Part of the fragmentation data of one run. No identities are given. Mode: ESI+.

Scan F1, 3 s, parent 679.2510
m/z | I
365.1363 | 100.0
337.1048 | 50.2
366.1397 | 22.2
338.1081 | 11.1
367.1429 | 3.2

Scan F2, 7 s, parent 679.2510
m/z | I
365.1365 | 100.0
337.1053 | 53.0
366.1395 | 23.2
338.1079 | 10.4
367.1415 | 3.8

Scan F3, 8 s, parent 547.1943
m/z | I
337.1054 | 100.0
338.1078 | 16.0
233.0786 | 11.9

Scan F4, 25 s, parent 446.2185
m/z | I
132.1023 | 100.0
86.0972 | 50.4
149.0580 | 11.5
133.1051 | 8.8
233.0779 | 6.8
105.0348 | 3.6
115.0783 | 2.9
87.0975 | 2.4
261.1178 | 2.2

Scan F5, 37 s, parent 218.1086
m/z | I
215.0242 | 100.0
197.0130 | 60.8
105.0359 | 58.5
95.0501 | 36.3
124.0768 | 33.0
218.1084 | 26.9
179.0038 | 21.0
216.1316 | 20.0
91.0546 | 10.3

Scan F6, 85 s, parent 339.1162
m/z | I
337.1099 | 100.0
105.0357 | 53.3
163.0776 | 41.4
339.1166 | 10.6
223.1456 | 6.1
149.0600 | 6.1
215.0275 | 4.9
181.0779 | 4.5
150.9857 | 3.9

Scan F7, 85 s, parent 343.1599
m/z | I
105.0354 | 100.0
163.0784 | 92.0
164.0817 | 13.0
106.0380 | 7.2
95.0522 | 2.4
215.0305 | 2.1
239.0050 | 2.1

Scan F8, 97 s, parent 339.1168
m/z | I
337.1115 | 100.0
105.0360 | 50.0
163.0796 | 26.8
271.0771 | 8.3
149.0616 | 6.0
215.0264 | 6.0
139.0412 | 5.9
339.1182 | 5.7
197.0143 | 5.2

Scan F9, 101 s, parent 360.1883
m/z | I
163.0792 | 100.0
105.0362 | 86.3
164.0822 | 13.0
106.0399 | 9.0
181.0526 | 4.7
215.0272 | 3.5
257.0778 | 3.0
95.0535 | 2.6
164.0468 | 2.6

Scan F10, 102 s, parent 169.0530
m/z | I
111.0101 | 100.0
141.0573 | 48.1
126.0340 | 34.7
84.9618 | 8.9
68.9986 | 8.4
112.0139 | 8.1
124.0189 | 4.7
96.0219 | 4.5
169.0509 | 3.9
142.0616 | 3.6
154.0282 | 3.4
98.0389 | 3.1
125.9881 | 2.8

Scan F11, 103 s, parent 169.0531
m/z | I
111.0100 | 100.0
141.0578 | 32.1
126.0334 | 29.5
69.0004 | 18.6
112.0128 | 6.8
124.0170 | 6.6
84.9615 | 5.3
81.0360 | 4.7
111.0453 | 4.2
85.0313 | 3.4
169.0518 | 2.8
83.0490 | 2.7
95.0516 | 2.6
142.0590 | 2.6
109.0277 | 2.6
102.9719 | 2.3

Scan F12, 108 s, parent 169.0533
m/z | I
111.0103 | 100.0
141.0578 | 30.2
126.0343 | 25.8
68.9992 | 14.3
124.0179 | 5.4
112.0133 | 4.5
142.0610 | 3.0
84.9606 | 2.6
154.0294 | 2.6
98.0367 | 2.5
127.0375 | 2.3
81.0341 | 2.2
109.0298 | 2.2
97.0301 | 2.0

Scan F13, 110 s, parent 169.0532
m/z | I
111.0102 | 100.0
141.0575 | 31.4
126.0339 | 26.4
68.9993 | 12.7
112.0121 | 4.1
97.0316 | 3.8
109.0314 | 3.7
124.0161 | 3.4
81.0366 | 3.1
142.0605 | 2.8
84.9616 | 2.6
154.0294 | 2.5
127.0365 | 2.4
98.0387 | 2.2

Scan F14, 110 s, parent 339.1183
m/z | I
337.1138 | 100.0
105.0359 | 33.0
163.0789 | 27.9
169.0526 | 23.0
215.0271 | 7.1
141.0581 | 5.9
212.9931 | 4.0
289.0286 | 3.9

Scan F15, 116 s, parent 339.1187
m/z | I
337.1134 | 100.0
105.0365 | 53.1
163.0794 | 33.4
235.0524 | 8.1
217.0426 | 6.4
285.0712 | 6.3
215.0274 | 6.0
149.0625 | 5.9
169.0528 | 5.2
151.0413 | 5.1
199.0373 | 4.7
261.0403 | 4.4
212.9950 | 3.9
197.0203 | 3.7

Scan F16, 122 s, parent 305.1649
m/z | I
305.1649 | 100.0
137.0634 | 18.8
105.0364 | 2.1
155.0346 | 1.7
217.0420 | 1.5
212.9888 | 1.0
138.0691 | 0.9
122.0395 | 0.9
123.0457 | 0.8

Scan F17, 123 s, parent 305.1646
m/z | I
305.1651 | 100.0
137.0632 | 14.4
105.0371 | 1.4
122.0400 | 1.3
155.0356 | 0.9
138.0663 | 0.9
181.0702 | 0.7
215.0349 | 0.6
233.0205 | 0.6
111.0484 | 0.5
197.0172 | 0.5
215.0061 | 0.5
123.0460 | 0.5
209.0657 | 0.5

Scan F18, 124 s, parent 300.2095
m/z | I
89.0624 | 100.0
137.0643 | 70.4
133.0903 | 35.9
177.1173 | 16.0
122.0386 | 9.3
205.0480 | 7.4
90.0665 | 6.8
105.0361 | 6.7
239.1532 | 6.4
215.0269 | 6.2
151.0428 | 5.2
134.0928 | 5.0
107.0729 | 4.4
197.0157 | 4.3

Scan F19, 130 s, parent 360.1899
m/z | I
163.0797 | 100.0
105.0364 | 87.8
164.0829 | 16.3
106.0392 | 6.5
163.0473 | 4.2
217.0394 | 3.5
149.0628 | 2.4
181.0559 | 2.3

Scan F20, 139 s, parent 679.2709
m/z | I
365.1466 | 100.0
337.1154 | 46.6
366.1497 | 20.7
338.1186 | 10.8
367.1526 | 2.6

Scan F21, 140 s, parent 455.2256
m/z | I
215.1457 | 100.0
216.1485 | 11.6
149.0643 | 11.0
70.0683 | 10.5
213.0913 | 7.8
261.0746 | 7.0
167.0794 | 5.6
243.0583 | 4.5
195.0795 | 4.5
105.0348 | 4.3
185.0869 | 4.2
169.1391 | 3.9
283.0396 | 3.8
251.1353 | 3.7

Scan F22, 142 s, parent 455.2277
m/z | I
215.1456 | 100.0
267.1274 | 16.7
70.0677 | 15.2
267.1638 | 13.4
216.1488 | 12.1
209.0837 | 11.9
84.0476 | 11.6
169.1380 | 8.9
261.0759 | 8.5
195.0846 | 8.2
213.0906 | 7.9
185.0883 | 7.0
167.0887 | 6.7
243.0604 | 5.6
292.1370 | 5.6
149.0609 | 5.4
129.0699 | 5.3
249.0786 | 4.3
211.0572 | 4.0
269.1457 | 3.9

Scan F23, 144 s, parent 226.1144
m/z | I
112.0429 | 100.0
226.1148 | 26.7
105.0378 | 25.3
149.0643 | 24.8
181.0560 | 9.3
150.9869 | 8.4
206.1242 | 8.0
95.0542 | 7.7
122.0627 | 6.3
108.0485 | 5.8
178.1281 | 4.7

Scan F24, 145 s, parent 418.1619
m/z | I
151.0444 | 100.0
303.0961 | 91.2
147.0510 | 16.7
116.0730 | 14.3
123.0482 | 12.0
165.0592 | 11.9
139.0433 | 10.8
181.0549 | 10.2
304.0983 | 8.8
152.0458 | 8.7
209.0847 | 8.0
193.0551 | 7.9
285.0866 | 7.4
207.0684 | 6.8
398.1723 | 5.2
233.0858 | 5.1
219.0624 | 4.9
149.0657 | 4.7
163.0358 | 4.7
105.0375 | 4.1
305.1003 | 3.7
153.0593 | 3.6

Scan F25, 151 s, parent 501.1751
m/z | I
501.1739 | 100.0
185.0869 | 15.9
153.0599 | 4.0
317.0927 | 3.0
186.0898 | 2.7
403.1030 | 2.7
268.0797 | 2.5
259.0720 | 2.4
351.1086 | 2.0
170.0612 | 1.9
411.1375 | 1.5
223.0631 | 1.5
237.0363 | 1.3
211.0615 | 1.2
471.1237 | 1.1
301.0712 | 1.1
313.0695 | 1.1
127.0407 | 1.1
445.1212 | 1.0
343.0822 | 1.0
251.1334 | 1.0
277.0760 | 0.9

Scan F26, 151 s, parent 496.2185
m/z | I
185.0867 | 100.0
153.0592 | 17.4
186.0897 | 11.1
251.1341 | 9.8
209.0873 | 9.1
197.0875 | 9.0
227.1003 | 7.4
154.0670 | 7.3
281.1105 | 5.8
133.0545 | 4.8
170.0636 | 4.6
194.0643 | 4.5
259.0721 | 4.3
403.1026 | 3.9
263.0999 | 3.6
251.1021 | 3.4
267.1284 | 3.4
97.0333 | 2.7
115.0431 | 2.7
210.0914 | 2.7
125.0644 | 2.6
268.0820 | 2.5

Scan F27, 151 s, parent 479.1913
m/z | I
251.1335 | 100.0
185.0870 | 83.0
209.0877 | 78.6
197.0869 | 69.2
194.0637 | 62.7
227.0990 | 46.3
167.0757 | 43.7
263.0985 | 27.0
281.1113 | 20.7
195.0701 | 20.6
251.0991 | 19.7
153.0596 | 18.4
178.0679 | 18.4
221.0879 | 13.6
170.0633 | 13.0
182.0630 | 12.3
210.0916 | 11.1
198.0903 | 10.6
252.1357 | 10.0
223.1042 | 9.6
235.1030 | 8.6
87.0468 | 8.0

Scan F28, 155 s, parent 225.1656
m/z | I
125.1120 | 100.0
225.1675 | 56.3
105.0373 | 20.2
149.0657 | 10.6
215.0296 | 7.1
95.0572 | 6.7
126.1150 | 6.3
82.0564 | 5.5
105.0745 | 5.2
167.0759 | 5.0
150.9890 | 4.6
96.0735 | 3.8

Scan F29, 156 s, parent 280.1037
m/z | I
124.0914 | 100.0
204.0510 | 64.1
108.0483 | 58.0
156.0172 | 51.5
92.0531 | 33.5
213.1209 | 20.3
186.0399 | 14.3
125.0944 | 9.1
122.0755 | 8.2
205.0530 | 6.4
110.0638 | 5.7
157.0192 | 4.6
109.0511 | 4.6
125.0759 | 4.1
95.0644 | 3.7
93.0574 | 3.5
123.0827 | 3.4
214.1241 | 3.0
280.1043 | 2.9
206.0471 | 2.8
120.0602 | 2.4
107.0642 | 2.3

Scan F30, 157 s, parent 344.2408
m/z | I
89.0634 | 100.0
133.0910 | 55.9
163.0812 | 45.9
105.0377 | 41.8
177.1187 | 13.7
327.2116 | 8.4
106.0410 | 4.1
164.0859 | 3.8
283.1867 | 3.5
134.0933 | 3.4
123.0490 | 3.3
90.0662 | 3.1

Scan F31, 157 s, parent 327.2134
m/z | I
89.0635 | 100.0
133.0908 | 58.6
325.1744 | 12.9
177.1178 | 10.4
307.1581 | 6.4
107.0743 | 6.2
90.0670 | 6.0
239.1489 | 6.0
105.0365 | 5.6
87.0486 | 5.5
221.1407 | 5.2
217.0820 | 5.0
149.0645 | 4.6
283.1797 | 4.1
183.1205 | 3.8
309.1726 | 3.5
99.0462 | 3.5
145.0779 | 3.5
311.2026 | 3.5
211.1499 | 3.3
107.0539 | 3.1
213.0963 | 3.1

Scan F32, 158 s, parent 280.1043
m/z | I
124.0916 | 100.0
204.0513 | 65.1
108.0486 | 57.6
156.0173 | 51.1
92.0532 | 34.6
213.1214 | 19.7
186.0402 | 14.3
125.0943 | 8.8
122.0756 | 8.1
205.0541 | 6.2
110.0642 | 5.3
95.0641 | 4.7
157.0201 | 4.3
109.0515 | 4.3
125.0771 | 4.1
93.0583 | 3.8
123.0830 | 3.6
214.1239 | 3.1
206.0482 | 3.0
120.0598 | 2.4
107.0643 | 2.3
158.0131 | 2.3

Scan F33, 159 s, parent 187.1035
m/z | I
95.0890 | 100.0
123.0845 | 86.5
81.0732 | 48.1
79.0576 | 30.0
105.0737 | 29.9
93.0737 | 15.0
105.0480 | 11.0
95.0522 | 8.6
77.0422 | 6.6
67.0579 | 5.9
151.0812 | 5.5
156.0990 | 4.1
103.0584 | 3.8
96.0932 | 3.4
108.0471 | 3.3
124.0861 | 3.3
82.0764 | 3.2
86.0636 | 3.1
125.0664 | 2.9
131.0566 | 2.8

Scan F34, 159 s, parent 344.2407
m/z | I
163.0821 | 100.0
105.0375 | 97.8
164.0828 | 22.4
89.0635 | 21.5
133.0908 | 8.9
95.0536 | 3.0
261.0743 | 3.0
177.1195 | 2.9
87.0498 | 2.5
106.0383 | 2.4
327.2119 | 2.3
181.0574 | 2.1

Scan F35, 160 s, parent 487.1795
m/z | I
301.0841 | 100.0
209.0870 | 50.5
302.0884 | 16.2
303.0797 | 5.7
210.0887 | 5.2
226.0337 | 3.8
261.0765 | 3.4
299.1587 | 2.8
485.2215 | 2.8
299.1228 | 2.2

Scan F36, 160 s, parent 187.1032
m/z | I
95.0889 | 100.0
123.0851 | 83.4
79.0570 | 37.1
81.0734 | 34.0
105.0491 | 20.4
67.0587 | 17.8
105.0732 | 16.1
103.0593 | 7.2
95.0511 | 7.1
95.0682 | 7.0
151.0823 | 6.2
118.9470 | 5.9
93.0735 | 5.2

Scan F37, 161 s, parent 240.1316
m/z | I
126.0595 | 100.0
240.1313 | 16.7
105.0372 | 12.3
111.0365 | 4.7
127.0606 | 4.6
83.0406 | 4.4
220.1612 | 3.1
221.1353 | 3.1
125.0738 | 2.7
97.0689 | 2.6
222.1223 | 2.2
106.0395 | 2.0

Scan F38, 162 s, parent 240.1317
m/z | I
126.0594 | 100.0
105.0370 | 14.2
240.1322 | 12.5
127.0634 | 8.3
111.0361 | 6.4
119.0870 | 3.6
121.0790 | 3.4
79.0591 | 3.0
145.0549 | 2.9
163.0842 | 2.9
126.0335 | 2.9
193.1339 | 2.8
133.1072 | 2.6
109.0659 | 2.6
134.0717 | 2.6

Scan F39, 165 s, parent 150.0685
m/z | I
105.0384 | 100.0
95.0528 | 27.0
77.0426 | 14.2
106.0414 | 9.5
150.0679 | 4.2
96.0557 | 2.7
103.0602 | 2.4

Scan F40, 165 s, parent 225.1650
m/z | I
207.1567 | 100.0
225.1673 | 38.9
179.1606 | 36.9
96.0715 | 25.8
109.0796 | 15.1
208.1603 | 11.2
95.0642 | 11.1
111.0945 | 10.1
123.0964 | 4.0
105.0387 | 3.8
180.1656 | 3.5
97.0755 | 3.0
149.0654 | 3.0
136.1053 | 2.5
110.0877 | 2.5
165.1457 | 2.1
137.1118 | 2.0

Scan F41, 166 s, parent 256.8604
m/z | I
102.0953 | 100.0
202.1148 | 53.6
123.1217 | 48.0
145.0561 | 43.0
81.0731 | 22.2
84.0842 | 20.4
128.1110 | 16.8
105.0389 | 9.3
95.0888 | 8.7
152.0370 | 8.3
124.1263 | 8.1
184.1765 | 7.6
103.0971 | 7.3
215.0299 | 7.0
111.0855 | 6.9
193.1453 | 6.8
203.1180 | 6.3
162.0814 | 5.4
99.0474 | 5.2
101.0262 | 5.0
197.0205 | 4.7
119.0901 | 4.7

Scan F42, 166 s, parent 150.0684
m/z | I
105.0389 | 100.0
95.0536 | 35.5
77.0425 | 28.2
106.0488 | 5.1

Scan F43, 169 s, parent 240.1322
m/z | I
126.0599 | 100.0
240.1320 | 29.8
111.0353 | 10.1
127.0627 | 5.6
105.0381 | 5.2
124.0796 | 2.7
83.0395 | 2.5
125.0757 | 2.2
138.0594 | 2.1
73.0686 | 2.0

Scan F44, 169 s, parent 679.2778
m/z | I
365.1493 | 100.0
337.1172 | 52.1
366.1525 | 25.4
338.1204 | 8.3
367.1590 | 3.0

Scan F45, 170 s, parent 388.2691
m/z | I
89.0638 | 100.0
133.0912 | 91.3
177.1195 | 28.5
371.2429 | 11.2
134.0939 | 6.7
90.0672 | 3.5
200.1381 | 3.2
221.1470 | 2.9
386.1819 | 2.8
178.1244 | 2.5
283.1863 | 2.5
327.2099 | 2.3
107.0728 | 2.2
372.2444 | 2.0
87.0485 | 2.0

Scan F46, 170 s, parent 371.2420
m/z | I
89.0634 | 100.0
133.0907 | 49.1
177.1203 | 13.4
149.0654 | 6.3
107.0741 | 5.0
99.0460 | 3.5
369.2079 | 3.5
105.0361 | 3.0
87.0434 | 2.8
90.0658 | 2.4
211.1558 | 2.2
213.0831 | 2.2
265.1673 | 2.2

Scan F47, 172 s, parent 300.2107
m/z | I
202.1141 | 100.0
216.1315 | 91.1
143.0997 | 84.1
145.0555 | 61.1
159.0721 | 47.3
245.1584 | 47.2
123.1210 | 40.7
99.0475 | 26.1
115.0428 | 24.4
102.0943 | 19.1
227.1489 | 19.0
162.0833 | 16.3
169.1035 | 13.2
203.1171 | 12.9
81.0737 | 12.5
85.0664 | 12.0
105.0407 | 10.1
126.0595 | 9.5
281.1956 | 8.9
193.0572 | 8.5
250.1687 | 8.0
253.1656 | 8.0

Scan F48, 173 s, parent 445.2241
m/z | I
265.1541 | 100.0
193.0939 | 29.1
247.1429 | 20.9
266.1573 | 15.7
187.1197 | 12.1
175.0823 | 12.0
217.1311 | 11.0
199.1200 | 9.5
111.0486 | 9.1
159.1236 | 8.8
159.0871 | 8.2
211.1193 | 7.4
145.1065 | 6.6
229.1311 | 6.3
189.0984 | 6.1
201.1351 | 5.7
147.0857 | 4.9
173.1405 | 4.2
119.0907 | 3.5
123.0845 | 3.5
133.0699 | 3.4
161.1025 | 3.3

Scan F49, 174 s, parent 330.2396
m/z | I
149.0656 | 100.0
105.0381 | 25.6
116.1117 | 21.3
123.1218 | 7.8
150.0685 | 6.8
330.2406 | 3.4
84.0848 | 2.7
142.1284 | 2.5
193.1403 | 2.4
81.0739 | 2.4
115.0451 | 2.3
211.1541 | 2.0

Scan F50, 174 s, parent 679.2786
m/z | I
365.1505 | 100.0
337.1188 | 47.9
366.1540 | 21.5
338.1211 | 12.5
467.2042 | 4.5
367.1608 | 2.4
339.1274 | 2.2

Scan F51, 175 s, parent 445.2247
m/z | I
265.1538 | 100.0
193.0942 | 35.3
247.1428 | 29.3
175.0825 | 17.6
111.0488 | 16.3
266.1573 | 15.6
187.1182 | 14.1
159.0882 | 13.9
159.1229 | 10.9
217.1320 | 10.6
229.1306 | 9.4
189.0983 | 8.7
199.1184 | 8.4
161.1030 | 7.9
211.1205 | 7.7
201.1370 | 7.1
233.0876 | 7.0
173.1397 | 6.7
145.1068 | 6.4
105.0748 | 6.2
147.0857 | 5.9
119.0895 | 5.3

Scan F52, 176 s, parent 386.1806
m/z | I
386.1797 | 100.0
200.1383 | 76.8
322.2174 | 28.8
232.1286 | 11.7
278.1492 | 10.5
211.1523 | 7.8
201.1400 | 7.4
323.2128 | 7.2
233.1373 | 6.6
384.2206 | 5.2
239.1391 | 4.0
99.0495 | 3.4
135.0490 | 3.4
149.0988 | 3.3
179.0051 | 3.2
279.1636 | 3.1

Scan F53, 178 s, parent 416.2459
m/z | I
202.1163 | 100.0
216.1318 | 96.0
123.1223 | 39.9
145.0565 | 30.0
159.0712 | 28.0
416.2463 | 21.5
89.0639 | 14.1
133.0914 | 12.5
102.0957 | 9.3
115.0432 | 9.3
217.1349 | 8.6
203.1186 | 8.4
99.0481 | 6.5
176.0979 | 6.4
124.1256 | 5.1
242.1484 | 4.9
228.1314 | 4.9
177.1190 | 4.7
233.0874 | 3.9
84.0843 | 3.9
101.0291 | 3.8
81.0738 | 3.7

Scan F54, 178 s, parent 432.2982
m/z | I
133.0913 | 100.0
89.0639 | 78.5
177.1196 | 36.6
415.2710 | 22.0
221.1463 | 6.2
416.2750 | 4.9
134.0943 | 4.7
87.0485 | 4.0
371.2443 | 3.3
249.0724 | 3.3
131.0768 | 3.1
178.1240 | 2.7
265.1760 | 2.4
327.2164 | 2.4
303.1011 | 2.2

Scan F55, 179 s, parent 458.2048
m/z | I
458.2051 | 100.0
440.1941 | 60.4
442.2065 | 17.0
441.1932 | 15.9
396.1659 | 10.2
133.0915 | 10.0
247.0957 | 8.2
249.0760 | 6.8
376.2297 | 6.1
412.1963 | 5.9
171.0994 | 5.5
414.1814 | 5.5
394.2384 | 5.1
305.1026 | 4.5
231.0636 | 4.1
225.1124 | 4.0
177.1195 | 3.9
210.1239 | 3.9
415.2707 | 3.5
342.1171 | 3.4
229.0870 | 3.3
89.0636 | 3.3

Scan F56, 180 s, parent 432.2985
m/z | I
133.0919 | 100.0
89.0639 | 94.6
177.1196 | 35.8
415.2712 | 12.7
90.0673 | 6.4
87.0483 | 6.1
134.0947 | 5.9
221.1493 | 4.5
231.0648 | 3.8
249.0744 | 3.5
416.2746 | 3.0
107.0747 | 3.0
131.0762 | 3.0
371.2416 | 2.5
303.0959 | 2.4
178.1226 | 2.1

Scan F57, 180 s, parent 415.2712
m/z | I
89.0641 | 100.0
133.0912 | 69.5
239.1348 | 60.3
202.1161 | 53.3
145.0550 | 16.2
177.1201 | 14.0
259.0952 | 12.9
247.0368 | 10.8
249.0742 | 10.8
134.0966 | 10.6
216.1312 | 10.6
107.0756 | 9.8
203.1184 | 9.7
240.1408 | 7.1
241.0950 | 6.9
413.2300 | 6.5
355.1473 | 6.3
231.0646 | 6.0
257.0931 | 5.9
211.1560 | 5.9
159.0729 | 5.8
102.0957 | 5.7

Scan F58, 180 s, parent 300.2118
m/z | I
202.1158 | 100.0
102.0962 | 92.1
231.0643 | 49.4
123.1217 | 49.1
145.0560 | 46.4
249.0756 | 40.6
216.1330 | 26.0
81.0736 | 22.9
213.0517 | 21.5
99.0477 | 18.2
193.1475 | 17.9
203.1191 | 17.7
159.0716 | 15.5
84.0858 | 14.4
115.0446 | 11.7
128.1128 | 10.6
256.2010 | 10.1
238.1889 | 8.7
175.0348 | 8.2
193.0475 | 8.2
105.0371 | 6.7
124.1245 | 6.5

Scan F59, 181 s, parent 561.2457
m/z | I
387.1490 | 100.0
249.0750 | 77.4
231.0638 | 41.0
388.1522 | 17.3
213.0523 | 9.1
250.0781 | 7.1
405.1592 | 5.5
337.1194 | 4.6
389.1533 | 3.2
232.0668 | 2.4
267.0865 | 2.2

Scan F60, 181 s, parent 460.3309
m/z | I
305.1040 | 100.0
249.0751 | 58.0
231.0630 | 49.5
287.0926 | 39.6
458.2054 | 17.5
213.0514 | 15.6
247.0960 | 14.2
440.1952 | 11.2
442.2132 | 11.0
306.1111 | 10.8
414.1790 | 10.7
233.0866 | 9.6
250.0803 | 7.3
396.1714 | 6.1
149.0672 | 5.7
283.1545 | 5.4
225.1170 | 5.3
307.1043 | 5.2
203.0877 | 4.7
103.0459 | 4.6
256.1627 | 4.6
133.0925 | 4.4

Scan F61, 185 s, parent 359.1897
m/z | I
235.0951 | 100.0
163.0826 | 92.6
217.0837 | 83.1
105.0383 | 69.8
199.0726 | 25.1
233.0800 | 13.8
127.0466 | 11.5
164.0860 | 11.3
236.1004 | 9.0
181.0605 | 8.1
218.0846 | 7.0
103.0446 | 6.5
215.0676 | 5.4
109.0354 | 5.1
106.0410 | 4.7
163.0442 | 4.5
211.1538 | 4.1
85.0353 | 3.8
253.1083 | 3.7
193.1407 | 3.6
237.1010 | 3.4
151.0353 | 3.2

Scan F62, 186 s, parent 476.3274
m/z | I
133.0918 | 100.0
89.0638 | 85.7
177.1204 | 37.4
459.2996 | 18.6
134.0957 | 6.7
221.1473 | 6.5
87.0476 | 5.0
460.3043 | 4.4
90.0685 | 4.3
178.1232 | 4.1
175.1044 | 3.7
415.2701 | 3.3
131.0751 | 3.2
267.1694 | 2.7
371.2419 | 2.1

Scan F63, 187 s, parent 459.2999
m/z | I
89.0638 | 100.0
133.0920 | 94.0
177.1205 | 28.1
134.0952 | 9.2
90.0675 | 5.6
87.0485 | 5.6
246.1453 | 5.1
253.1478 | 4.9
233.0884 | 4.6
131.0741 | 3.6
253.1148 | 3.4
137.0656 | 3.4
107.0766 | 2.8
249.1230 | 2.6

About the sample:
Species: Homo sapiens
MS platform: maXis
Preparation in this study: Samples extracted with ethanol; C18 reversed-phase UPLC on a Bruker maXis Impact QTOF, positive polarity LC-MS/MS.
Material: oral cavity swab
Clinical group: healthy late preterm infant
Method: C18 RP-UPLC maXis Impact positive mode
